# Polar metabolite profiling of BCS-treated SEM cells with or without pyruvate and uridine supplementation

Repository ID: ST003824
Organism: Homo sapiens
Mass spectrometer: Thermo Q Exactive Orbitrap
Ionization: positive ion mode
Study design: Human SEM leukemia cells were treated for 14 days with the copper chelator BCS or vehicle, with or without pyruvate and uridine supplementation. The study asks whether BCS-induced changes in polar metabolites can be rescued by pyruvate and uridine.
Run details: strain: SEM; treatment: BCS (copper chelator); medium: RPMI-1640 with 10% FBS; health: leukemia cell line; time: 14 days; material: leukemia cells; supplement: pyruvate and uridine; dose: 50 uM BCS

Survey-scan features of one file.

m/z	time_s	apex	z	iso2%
182.066	222	6.3e4	-	-
506.255	222	5.0e4	-	-
212.954	222	4.6e4	-	-
232.117	222	4.6e4	-	-
150.055	223	1.1e5	-	-
447.940	223	7.0e4	-	-
181.122	223	5.7e4	-	-
203.102	223	5.3e4	-	-
164.055	223	5.0e4	-	-
287.221	223	4.0e4	-	-
198.112	223	3.7e4	-	-
509.922	225	5.2e4	-	-
748.610	226	6.0e4	-	-
175.144	226	5.4e4	-	-
394.351	226	5.0e4	-	-
227.164	226	4.1e4	-	-
487.004	228	2.3e5	-	-
481.940	228	8.8e4	-	-
151.111	228	6.2e4	-	-
195.076	228	6.2e4	-	-
253.179	228	6.1e4	-	-
327.076	228	5.6e4	-	-
151.086	228	4.7e4	-	-
123.091	228	3.7e4	-	-
270.060	229	3.9e5	1	-
447.011	229	9.6e4	-	-
186.149	229	5.2e4	-	-
832.234	229	4.4e4	-	-
226.074	231	1.3e5	-	-
582.022	231	9.3e4	-	-
283.189	231	5.4e4	-	-
199.096	231	4.8e4	-	-
468.386	231	3.8e4	-	-
428.949	232	2.1e5	-	-
475.011	232	7.8e4	-	-
476.004	232	6.7e4	-	-
195.138	232	5.4e4	-	-
252.188	232	4.2e4	-	-
227.102	232	4.2e4	-	-
538.163	232	3.8e4	-	-
446.002	234	2.0e5	-	-
457.301	234	5.0e4	-	-
314.146	234	4.6e4	-	-
201.159	234	4.2e4	-	-
199.027	235	3.5e5	-	-
201.024	235	1.2e5	-	-
143.081	235	8.3e4	-	-
90.547	235	4.7e4	-	-
216.159	235	3.9e4	-	-
294.115	236	5.8e4	-	-
135.117	236	4.6e4	-	-
261.242	236	4.2e4	-	-
584.020	236	4.2e4	-	-
446.008	238	5.2e5	-	-
446.226	238	1.1e5	-	-
209.101	238	9.7e4	-	-
368.262	238	4.4e4	-	-
175.082	239	3.4e5	-	-
115.050	239	7.5e4	-	-
281.174	239	4.6e4	-	-
449.967	241	5.3e5	-	-
474.007	241	4.1e5	-	-
230.065	241	2.3e5	-	-
150.112	241	1.8e5	-	-
111.493	241	1.5e5	-	-
446.946	241	1.1e5	-	-
396.959	241	1.0e5	-	-
445.733	241	1.0e5	3	-
103.050	241	9.8e4	-	-
331.146	241	9.6e4	-	-
171.076	241	9.3e4	-	-
259.081	241	7.9e4	-	-
140.107	241	7.5e4	-	-
293.174	241	6.2e4	-	-
459.991	241	5.3e4	-	-
152.128	241	5.2e4	-	-
493.979	241	4.1e4	-	-
413.786	241	3.9e4	-	-
232.081	242	9.4e4	-	-
216.195	242	5.3e4	-	-
421.321	242	3.8e4	-	-
154.049	244	1.2e5	-	-
191.067	244	6.2e4	-	-
251.077	244	5.6e4	-	-
159.185	244	5.4e4	-	-
168.138	244	3.7e4	-	-
446.017	245	2.3e5	-	-
445.925	245	1.6e5	-	-
842.942	245	1.4e5	-	-
446.226	245	1.1e5	-	-
446.035	245	8.0e4	-	-
155.045	245	7.8e4	-	-
197.128	245	7.3e4	-	-
139.075	245	7.0e4	-	-
137.046	245	4.8e4	-	-
291.252	245	4.7e4	-	-
310.221	245	4.1e4	-	-
213.087	247	1.7e5	-	-
315.121	247	5.0e4	-	-
195.138	247	4.6e4	-	-
251.200	247	4.5e4	-	-
445.174	247	4.0e4	-	-
384.292	247	3.8e4	-	-
151.086	248	5.0e4	-	-
257.113	248	4.4e4	-	-
268.104	248	3.6e4	-	-
491.981	250	3.4e5	-	-
841.940	250	3.3e5	-	-
90.547	250	5.1e4	-	-
336.325	250	5.0e4	-	-
388.252	250	5.0e4	-	-
90.108	250	4.0e4	-	-
450.972	251	6.9e4	-	-
166.086	251	3.7e4	-	-
602.018	253	4.7e4	-	-
162.076	253	4.1e4	-	-
180.101	253	4.0e4	-	-
136.062	254	3.5e5	-	-
74.060	254	2.1e5	-	-
843.938	254	1.1e5	-	-
492.984	254	7.7e4	-	-
382.980	254	7.4e4	-	-
157.049	254	6.1e4	-	-
114.055	254	6.1e4	-	-
502.003	254	5.0e4	-	-
297.241	254	4.7e4	-	-
139.988	254	4.4e4	-	-
408.366	254	3.7e4	-	-
343.112	256	4.3e5	1	-
102.127	256	3.1e5	-	-
335.105	256	2.2e5	1	-
235.153	256	7.1e4	-	-
112.039	256	6.0e4	-	-
430.946	256	5.3e4	-	-
175.148	256	4.9e4	-	-
186.076	256	4.5e4	-	-
159.149	256	4.5e4	-	-
141.066	256	4.0e4	-	-
294.205	256	3.9e4	-	-
144.102	256	3.7e4	-	-
279.179	256	3.5e4	-	-
158.190	257	3.3e5	1	-
611.179	257	6.7e4	-	-
482.403	257	5.6e4	-	-
233.174	257	5.2e4	-	-
167.033	257	4.9e4	-	-
281.139	257	4.5e4	-	-
173.164	257	4.1e4	-	-
305.267	257	3.5e4	-	-
157.097	258	1.0e5	-	-
344.226	258	4.7e4	-	-
154.086	258	4.0e4	-	-
156.138	258	3.8e4	-	-
119.085	258	3.6e4	-	-
338.340	260	4.5e5	1	-
127.039	260	2.4e5	-	-
130.050	260	2.0e5	-	-
199.983	260	1.9e5	-	-
174.076	260	1.3e5	-	-
155.081	260	1.2e5	-	-
413.942	260	5.9e4	-	-
230.174	260	5.4e4	-	-
258.073	260	4.9e4	-	-
90.108	260	4.6e4	-	-
211.096	260	4.5e4	-	-
184.073	260	4.4e4	-	-
213.148	260	4.3e4	-	-
308.279	260	4.3e4	-	-
248.169	260	4.2e4	-	-
180.982	260	4.2e4	-	-
256.227	260	4.2e4	-	-
177.054	260	4.0e4	-	-
159.185	260	3.8e4	-	-
215.066	260	3.7e4	-	-
143.081	261	2.6e5	-	-
355.004	261	5.1e4	-	-
570.046	261	5.0e4	-	-
685.197	261	4.2e4	-	-
169.122	261	4.2e4	-	-
185.117	261	4.0e4	-	-
337.002	261	3.7e4	-	-
335.005	263	1.3e5	-	-
869.936	263	1.3e5	1	34
758.212	263	7.3e4	-	-
177.112	263	4.0e4	-	-
285.205	263	4.0e4	-	-
277.200	264	4.7e4	-	-
227.102	264	3.8e4	-	-
272.185	266	4.9e4	-	-
210.043	266	4.2e4	-	-
384.293	266	4.0e4	-	-
282.115	266	3.9e4	-	-
398.974	267	2.0e5	-	-
137.059	267	1.4e5	-	-
202.107	267	1.4e5	-	-
297.133	267	4.4e4	-	-
704.571	267	4.0e4	-	-
96.044	269	6.0e4	-	-
368.423	269	5.1e4	-	-
123.100	269	4.9e4	-	-
222.122	269	4.4e4	-	-
310.221	269	4.2e4	-	-
141.113	270	8.6e4	-	-
90.108	270	8.2e4	-	-
450.972	270	8.0e4	-	-
445.722	270	8.0e4	-	-
140.107	270	7.4e4	-	-
418.945	270	5.3e4	-	-
246.114	270	5.0e4	-	-
152.070	270	4.8e4	-	-
136.105	270	3.9e4	-	-
213.112	270	3.6e4	-	-
247.114	272	1.3e5	-	-
239.065	272	7.0e4	-	-
184.097	272	6.8e4	-	-
216.123	272	5.3e4	-	-
198.076	272	4.7e4	-	-
760.212	272	3.8e4	-	-
287.221	273	4.4e4	-	-
175.082	273	4.2e4	-	-
210.133	275	2.2e5	-	-
446.002	275	1.8e5	-	-
90.055	276	4.3e4	-	-
159.112	276	3.9e4	-	-
115.086	277	5.9e4	-	-
368.263	277	3.7e4	-	-
281.098	279	1.7e5	-	-
414.057	279	8.3e4	-	-
684.195	279	8.3e4	-	-
90.108	279	8.0e4	-	-
185.117	279	6.9e4	-	-
515.410	279	3.6e4	-	-
215.138	280	4.6e4	-	-
218.138	282	1.2e5	-	-
576.002	282	5.9e4	-	-
186.149	282	5.6e4	-	-
291.059	283	5.9e4	-	-
195.138	283	4.3e4	-	-
108.044	283	3.7e4	-	-
187.180	285	5.8e5	1	-
381.990	285	1.0e5	-	-
372.317	285	3.8e4	-	-
249.169	286	3.6e4	-	-
229.154	288	4.3e4	-	-
818.921	288	3.8e4	-	-
113.034	289	4.3e5	-	-
245.076	289	1.5e5	-	-
193.083	289	1.4e5	-	-
201.087	289	1.1e5	-	-
159.076	289	8.8e4	-	-
413.772	289	7.4e4	-	-
732.998	289	5.1e4	-	-
130.122	289	4.6e4	-	-
392.982	289	4.1e4	-	-
171.076	289	3.8e4	-	-
158.117	291	2.1e5	-	-
241.154	291	1.6e5	-	-
147.091	291	5.0e4	-	-
174.039	291	4.1e4	-	-
215.139	292	5.2e4	-	-
168.065	292	4.1e4	-	-
212.149	292	3.8e4	-	-
125.071	294	1.7e5	-	-
198.087	294	1.1e5	-	-
222.122	294	4.7e4	-	-
159.149	294	3.6e4	-	-
171.101	294	3.5e4	-	-
569.170	295	8.2e4	-	-
382.015	295	6.7e4	-	-
403.003	295	6.5e4	-	-
204.086	295	5.6e4	-	-
721.502	295	5.2e4	-	-
136.105	295	4.7e4	-	-
152.128	295	4.4e4	-	-
321.015	295	4.4e4	-	-
160.097	295	3.5e4	-	-
128.101	297	4.1e5	-	-
149.063	297	7.5e4	-	-
685.196	297	5.4e4	-	-
235.169	297	4.1e4	-	-
459.973	297	4.0e4	-	-
123.013	297	3.7e4	-	-
351.998	297	3.5e4	-	-
124.087	298	8.6e4	-	-
192.167	298	4.5e4	-	-
787.595	298	4.4e4	-	-
199.133	298	3.7e4	-	-
414.057	299	1.3e5	-	-
252.188	299	3.8e4	-	-
414.049	301	1.7e5	-	-
792.943	301	5.2e4	-	-
604.055	301	4.9e4	-	-
337.011	301	3.6e4	-	-
121.084	302	3.0e5	-	-
83.060	302	2.1e5	-	-
572.082	302	1.9e5	-	-
231.097	302	1.8e5	-	-
176.104	302	1.5e5	-	-
118.065	302	1.4e5	-	-
103.054	302	8.6e4	-	-
245.095	302	7.6e4	-	-
398.008	302	6.0e4	-	-
138.091	302	4.8e4	-	-
202.017	302	4.7e4	-	-
137.096	302	4.5e4	-	-
154.050	302	4.5e4	-	-
142.122	302	4.5e4	-	-
179.063	302	4.2e4	-	-
111.081	304	4.1e5	-	-
169.084	304	1.2e5	-	-
176.120	304	1.2e5	-	-
562.054	304	1.1e5	-	-
814.967	304	7.8e4	-	-
98.077	304	6.2e4	-	-
190.086	304	5.8e4	-	-
221.138	304	5.5e4	-	-
139.050	304	5.0e4	-	-
418.945	304	5.0e4	-	-
94.065	304	4.8e4	-	-
90.217	304	4.7e4	-	-
338.018	304	4.6e4	-	-
194.084	304	4.6e4	-	-
212.089	304	4.5e4	-	-
77.038	304	4.0e4	-	-
152.070	304	3.7e4	-	-
184.006	305	1.9e5	-	-
199.116	305	1.1e5	-	-
131.049	305	1.0e5	-	-
178.117	305	1.0e5	-	-
290.268	305	5.2e4	-	-
545.036	305	4.9e4	-	-
169.018	305	4.5e4	-	-
177.054	305	4.3e4	-	-
93.070	305	3.9e4	-	-
158.090	307	2.1e5	-	-
217.140	307	1.3e5	-	-
114.072	307	8.4e4	-	-
152.107	307	6.6e4	-	-
174.106	307	6.3e4	-	-
124.085	308	1.5e5	-	-
207.112	308	4.6e4	-	-
276.180	308	3.6e4	-	-
177.148	310	3.9e4	-	-
89.996	311	4.0e5	-	-
140.079	311	2.1e5	-	-
544.033	311	1.7e5	-	-
144.174	311	5.4e4	-	-
240.152	311	4.5e4	-	-
269.076	311	3.7e4	-	-
442.035	313	4.0e5	-	-
111.091	313	3.6e5	-	-
163.075	313	3.5e5	-	-
221.121	313	3.2e5	-	-
185.092	313	2.4e5	-	-
103.500	313	2.0e5	-	-
393.287	313	1.5e5	-	-
369.000	313	1.2e5	-	-
582.023	313	1.1e5	-	-
90.547	313	8.4e4	-	-
167.083	313	6.5e4	-	-
122.006	313	6.3e4	-	-
354.012	313	5.6e4	-	-
187.096	313	5.2e4	-	-
482.403	313	5.1e4	-	-
438.375	313	4.9e4	-	-
212.149	313	4.6e4	-	-
326.252	313	4.6e4	-	-
127.075	313	4.1e4	-	-
313.174	313	3.7e4	-	-
232.081	313	3.7e4	-	-
275.164	313	3.6e4	-	-
294.115	313	3.6e4	-	-
202.071	314	1.5e5	-	-
415.971	314	1.1e5	-	-
353.021	314	6.5e4	-	-
277.200	314	4.0e4	-	-
213.148	314	4.0e4	-	-
123.117	314	3.8e4	-	-
413.950	316	1.5e5	-	-
362.972	316	6.3e4	-	-
760.210	316	3.8e4	-	-
813.969	317	2.6e5	-	-
396.978	317	2.6e5	-	-
417.995	318	2.6e5	1	-
830.897	318	8.2e4	-	-
302.988	318	7.8e4	-	-
181.122	318	5.8e4	-	-
103.750	318	4.9e4	-	-
177.112	318	4.6e4	-	-
123.099	318	4.4e4	-	-
149.063	318	4.3e4	-	-
198.076	318	4.2e4	-	-
194.084	318	3.6e4	-	-
414.233	320	1.5e5	-	-
165.995	320	7.3e4	-	-
197.117	320	3.6e4	-	-
413.779	321	2.3e5	-	-
413.958	321	2.1e5	-	-
414.057	321	1.4e5	-	-
414.983	321	1.3e5	-	-
